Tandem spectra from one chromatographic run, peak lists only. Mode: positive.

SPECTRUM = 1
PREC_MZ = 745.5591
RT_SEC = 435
mz=117.090 | I=0.013
mz=133.084 | I=0.006
mz=159.136 | I=0.023
mz=175.129 | I=0.014
mz=196.157 | I=0.006
mz=217.182 | I=0.009
mz=265.189 | I=0.006
mz=309.281 | I=0.005
mz=397.380 | I=0.005
mz=741.602 | I=0.016
mz=742.611 | I=0.024
mz=743.605 | I=0.052
mz=745.559 | I=1.000

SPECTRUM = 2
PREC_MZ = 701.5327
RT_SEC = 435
mz=101.091 | I=0.011
mz=108.083 | I=0.010
mz=115.074 | I=0.009
mz=117.087 | I=0.033
mz=137.102 | I=0.018
mz=159.138 | I=0.024
mz=175.132 | I=0.032
mz=233.177 | I=0.021
mz=291.217 | I=0.012
mz=398.391 | I=0.018
mz=462.866 | I=0.008
mz=483.352 | I=0.013
mz=699.575 | I=0.100
mz=701.533 | I=1.000

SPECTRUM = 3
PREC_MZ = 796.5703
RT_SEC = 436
mz=81.026 | I=0.194
mz=87.078 | I=0.141
mz=101.092 | I=0.481
mz=115.076 | I=0.126
mz=117.088 | I=0.557
mz=159.136 | I=0.812
mz=175.132 | I=0.299
mz=207.146 | I=0.670
mz=217.180 | I=1.000
mz=233.176 | I=0.124
mz=236.167 | I=0.435
mz=265.188 | I=0.178
mz=294.213 | I=0.132
mz=355.244 | I=0.126

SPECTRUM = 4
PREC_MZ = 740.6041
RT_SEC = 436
mz=117.089 | I=0.113
mz=159.136 | I=0.293
mz=161.131 | I=0.164
mz=175.133 | I=0.179
mz=177.111 | I=0.184
mz=207.145 | I=0.240
mz=217.173 | I=0.118
mz=236.168 | I=0.140
mz=283.177 | I=0.214
mz=327.200 | I=0.231
mz=397.384 | I=1.000
mz=398.383 | I=0.319
mz=473.293 | I=0.116
mz=740.602 | I=0.747

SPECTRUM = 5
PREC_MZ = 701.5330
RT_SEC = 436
mz=87.040 | I=0.009
mz=99.077 | I=0.014
mz=101.094 | I=0.007
mz=108.083 | I=0.012
mz=117.088 | I=0.044
mz=137.105 | I=0.017
mz=159.137 | I=0.006
mz=175.130 | I=0.032
mz=204.156 | I=0.010
mz=207.149 | I=0.007
mz=233.174 | I=0.036
mz=309.221 | I=0.007
mz=699.572 | I=0.064
mz=701.533 | I=1.000

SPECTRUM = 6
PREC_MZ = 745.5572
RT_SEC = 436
mz=101.092 | I=0.019
mz=117.088 | I=0.023
mz=133.083 | I=0.017
mz=159.135 | I=0.019
mz=173.152 | I=0.012
mz=175.135 | I=0.032
mz=176.132 | I=0.014
mz=217.178 | I=0.042
mz=233.168 | I=0.017
mz=662.498 | I=0.012
mz=742.616 | I=0.013
mz=743.520 | I=0.022
mz=743.598 | I=0.126
mz=745.559 | I=1.000

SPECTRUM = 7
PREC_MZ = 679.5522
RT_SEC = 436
mz=117.086 | I=0.080
mz=133.083 | I=0.053
mz=175.131 | I=0.120
mz=177.109 | I=0.079
mz=203.180 | I=0.067
mz=221.134 | I=0.045
mz=283.175 | I=0.365
mz=284.179 | I=0.057
mz=337.103 | I=0.191
mz=365.137 | I=0.378
mz=366.141 | I=0.143
mz=397.383 | I=1.000
mz=398.386 | I=0.142
mz=399.393 | I=0.050

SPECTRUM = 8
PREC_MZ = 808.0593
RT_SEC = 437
mz=101.093 | I=0.057
mz=117.085 | I=0.051
mz=159.138 | I=0.144
mz=175.130 | I=0.044
mz=196.155 | I=0.042
mz=207.143 | I=0.074
mz=217.179 | I=0.084
mz=218.179 | I=0.057
mz=233.174 | I=0.064
mz=236.168 | I=0.056
mz=265.192 | I=0.042
mz=805.080 | I=0.118
mz=805.599 | I=0.117
mz=808.062 | I=1.000

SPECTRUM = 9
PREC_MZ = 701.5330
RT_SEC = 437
mz=81.027 | I=0.011
mz=87.041 | I=0.010
mz=99.078 | I=0.013
mz=108.084 | I=0.019
mz=115.073 | I=0.011
mz=117.088 | I=0.066
mz=137.107 | I=0.017
mz=159.136 | I=0.024
mz=175.132 | I=0.060
mz=217.176 | I=0.010
mz=233.175 | I=0.039
mz=291.214 | I=0.011
mz=699.575 | I=0.044
mz=701.533 | I=1.000

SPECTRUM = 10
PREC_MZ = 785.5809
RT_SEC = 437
mz=87.075 | I=0.131
mz=101.091 | I=0.337
mz=117.088 | I=0.826
mz=133.084 | I=0.140
mz=157.122 | I=0.157
mz=159.136 | I=1.000
mz=160.140 | I=0.167
mz=175.132 | I=0.564
mz=177.112 | I=0.131
mz=215.149 | I=0.138
mz=217.181 | I=0.632
mz=233.175 | I=0.371
mz=236.167 | I=0.138
mz=349.259 | I=0.128

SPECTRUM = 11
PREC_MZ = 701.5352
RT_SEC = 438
mz=79.063 | I=0.022
mz=101.092 | I=0.053
mz=108.083 | I=0.052
mz=115.075 | I=0.060
mz=117.088 | I=0.149
mz=133.087 | I=0.021
mz=137.100 | I=0.039
mz=159.136 | I=0.070
mz=175.131 | I=0.100
mz=207.148 | I=0.057
mz=217.182 | I=0.024
mz=233.178 | I=0.082
mz=699.574 | I=0.061
mz=701.533 | I=1.000

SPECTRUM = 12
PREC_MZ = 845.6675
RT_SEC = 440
mz=101.092 | I=0.029
mz=117.087 | I=0.019
mz=159.135 | I=0.057
mz=175.133 | I=0.028
mz=207.151 | I=0.020
mz=215.142 | I=0.013
mz=217.173 | I=0.013
mz=236.163 | I=0.031
mz=291.217 | I=0.016
mz=294.214 | I=0.020
mz=841.925 | I=0.027
mz=842.581 | I=0.014
mz=843.544 | I=0.016
mz=845.665 | I=1.000

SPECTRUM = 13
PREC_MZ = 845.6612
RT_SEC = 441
mz=159.136 | I=0.050
mz=167.131 | I=0.024
mz=207.144 | I=0.046
mz=291.222 | I=0.014
mz=320.770 | I=0.014
mz=323.234 | I=0.024
mz=337.233 | I=0.016
mz=420.291 | I=0.014
mz=648.431 | I=0.014
mz=800.293 | I=0.016
mz=842.901 | I=0.015
mz=843.593 | I=0.020
mz=843.797 | I=0.014
mz=845.668 | I=1.000

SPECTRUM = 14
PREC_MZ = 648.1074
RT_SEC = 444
mz=117.087 | I=0.299
mz=121.083 | I=0.078
mz=146.096 | I=0.091
mz=175.128 | I=0.146
mz=207.018 | I=0.072
mz=233.183 | I=0.093
mz=337.107 | I=0.670
mz=338.110 | I=0.219
mz=445.281 | I=0.084
mz=643.508 | I=0.076
mz=644.614 | I=0.114
mz=645.014 | I=0.110
mz=646.488 | I=0.078
mz=648.107 | I=1.000

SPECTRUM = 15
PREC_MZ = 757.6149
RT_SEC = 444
mz=87.075 | I=0.016
mz=101.092 | I=0.012
mz=103.070 | I=0.020
mz=117.088 | I=0.075
mz=159.137 | I=0.078
mz=167.135 | I=0.017
mz=175.132 | I=0.034
mz=177.110 | I=0.020
mz=217.177 | I=0.039
mz=233.172 | I=0.036
mz=547.352 | I=0.013
mz=755.458 | I=0.025
mz=755.995 | I=0.022
mz=757.618 | I=1.000

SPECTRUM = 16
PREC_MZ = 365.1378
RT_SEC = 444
mz=135.111 | I=0.033
mz=149.024 | I=0.067
mz=155.014 | I=0.020
mz=232.933 | I=0.019
mz=244.125 | I=0.029
mz=273.043 | I=0.027
mz=300.134 | I=0.019
mz=363.239 | I=0.037
mz=365.137 | I=1.000

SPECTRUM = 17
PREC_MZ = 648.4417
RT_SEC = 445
mz=101.091 | I=0.086
mz=115.074 | I=0.058
mz=175.130 | I=0.104
mz=177.105 | I=0.046
mz=231.155 | I=0.038
mz=233.173 | I=0.036
mz=255.162 | I=0.051
mz=295.866 | I=0.040
mz=337.106 | I=1.000
mz=338.114 | I=0.039
mz=389.249 | I=0.062
mz=621.393 | I=0.035
mz=645.488 | I=0.062
mz=648.445 | I=0.454

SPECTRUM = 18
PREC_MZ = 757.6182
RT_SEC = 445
mz=81.027 | I=0.034
mz=87.075 | I=0.018
mz=101.089 | I=0.021
mz=117.090 | I=0.051
mz=159.136 | I=0.077
mz=175.132 | I=0.056
mz=196.159 | I=0.018
mz=207.146 | I=0.073
mz=217.180 | I=0.058
mz=225.179 | I=0.029
mz=233.175 | I=0.038
mz=294.206 | I=0.038
mz=755.493 | I=0.018
mz=757.618 | I=1.000

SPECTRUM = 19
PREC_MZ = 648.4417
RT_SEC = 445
mz=101.092 | I=0.078
mz=166.127 | I=0.052
mz=186.118 | I=0.050
mz=217.180 | I=0.093
mz=233.175 | I=0.087
mz=247.834 | I=0.052
mz=337.104 | I=1.000
mz=338.106 | I=0.097
mz=633.178 | I=0.050
mz=645.010 | I=0.056
mz=645.171 | I=0.052
mz=645.461 | I=0.051
mz=646.447 | I=0.068
mz=648.439 | I=0.842

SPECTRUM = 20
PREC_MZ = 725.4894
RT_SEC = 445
mz=87.075 | I=0.094
mz=115.070 | I=0.070
mz=117.088 | I=0.431
mz=133.083 | I=0.114
mz=175.133 | I=0.187
mz=207.152 | I=0.095
mz=217.178 | I=0.085
mz=233.175 | I=0.065
mz=236.170 | I=0.114
mz=389.248 | I=0.076
mz=686.445 | I=0.070
mz=704.476 | I=0.063
mz=723.483 | I=0.071
mz=725.496 | I=1.000

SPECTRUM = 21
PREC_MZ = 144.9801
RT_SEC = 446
mz=103.950 | I=0.026
mz=121.963 | I=1.000
mz=123.962 | I=0.020
mz=131.959 | I=0.165
mz=144.980 | I=0.328

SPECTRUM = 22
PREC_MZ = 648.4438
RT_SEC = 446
mz=87.076 | I=0.086
mz=117.085 | I=0.057
mz=159.138 | I=0.100
mz=175.132 | I=0.098
mz=193.778 | I=0.048
mz=217.179 | I=0.093
mz=233.172 | I=0.082
mz=291.218 | I=0.068
mz=305.876 | I=0.056
mz=337.103 | I=0.498
mz=338.114 | I=0.086
mz=645.199 | I=0.097
mz=645.932 | I=0.060
mz=648.441 | I=1.000

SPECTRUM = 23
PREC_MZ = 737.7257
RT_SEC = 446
mz=101.094 | I=0.178
mz=115.072 | I=0.142
mz=117.089 | I=0.196
mz=133.085 | I=0.160
mz=159.134 | I=0.304
mz=161.138 | I=0.097
mz=175.132 | I=0.182
mz=207.146 | I=0.132
mz=217.181 | I=0.111
mz=233.173 | I=0.107
mz=291.216 | I=0.101
mz=729.297 | I=0.121
mz=735.478 | I=0.107
mz=737.729 | I=1.000

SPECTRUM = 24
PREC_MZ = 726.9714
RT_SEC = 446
mz=81.027 | I=0.165
mz=117.088 | I=0.179
mz=137.104 | I=0.268
mz=159.133 | I=0.197
mz=175.129 | I=0.172
mz=178.128 | I=0.134
mz=215.143 | I=0.136
mz=225.180 | I=0.150
mz=236.167 | I=0.132
mz=265.190 | I=0.170
mz=723.457 | I=0.159
mz=724.151 | I=0.181
mz=724.838 | I=0.152
mz=726.973 | I=1.000

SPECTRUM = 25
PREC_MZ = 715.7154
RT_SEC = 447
mz=81.026 | I=0.114
mz=87.039 | I=0.087
mz=101.091 | I=0.153
mz=117.087 | I=0.285
mz=133.086 | I=0.111
mz=159.137 | I=0.216
mz=175.129 | I=0.095
mz=217.177 | I=0.096
mz=267.175 | I=0.078
mz=380.243 | I=0.117
mz=438.799 | I=0.079
mz=467.312 | I=0.115
mz=713.589 | I=1.000
mz=715.711 | I=0.964

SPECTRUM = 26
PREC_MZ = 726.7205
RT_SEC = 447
mz=87.040 | I=0.120
mz=101.090 | I=0.173
mz=117.089 | I=0.277
mz=159.133 | I=0.230
mz=175.131 | I=0.169
mz=207.145 | I=0.216
mz=217.179 | I=0.120
mz=233.168 | I=0.336
mz=673.711 | I=0.126
mz=724.254 | I=0.157
mz=724.453 | I=0.185
mz=724.652 | I=0.202
mz=724.844 | I=0.234
mz=726.719 | I=1.000

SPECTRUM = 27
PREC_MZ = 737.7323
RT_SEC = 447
mz=101.093 | I=0.065
mz=117.085 | I=0.080
mz=159.138 | I=0.178
mz=173.077 | I=0.062
mz=217.186 | I=0.123
mz=236.170 | I=0.076
mz=273.185 | I=0.077
mz=283.802 | I=0.062
mz=447.294 | I=0.061
mz=495.926 | I=0.085
mz=712.023 | I=0.057
mz=735.497 | I=0.067
mz=736.159 | I=0.136
mz=737.727 | I=1.000

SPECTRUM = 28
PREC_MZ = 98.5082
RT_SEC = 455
mz=77.997 | I=0.072
mz=86.999 | I=1.000
mz=87.998 | I=0.213
mz=88.951 | I=0.144
mz=89.959 | I=0.048
mz=90.007 | I=0.059
mz=90.944 | I=0.117
mz=96.006 | I=0.301
mz=97.005 | I=0.357

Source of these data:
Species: Homo sapiens
Mass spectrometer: maXis
Study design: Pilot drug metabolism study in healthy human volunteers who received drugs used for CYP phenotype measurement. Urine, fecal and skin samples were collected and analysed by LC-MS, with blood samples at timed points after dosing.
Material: skin
Clinical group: healthy
Project: DrugMetabolism
Repository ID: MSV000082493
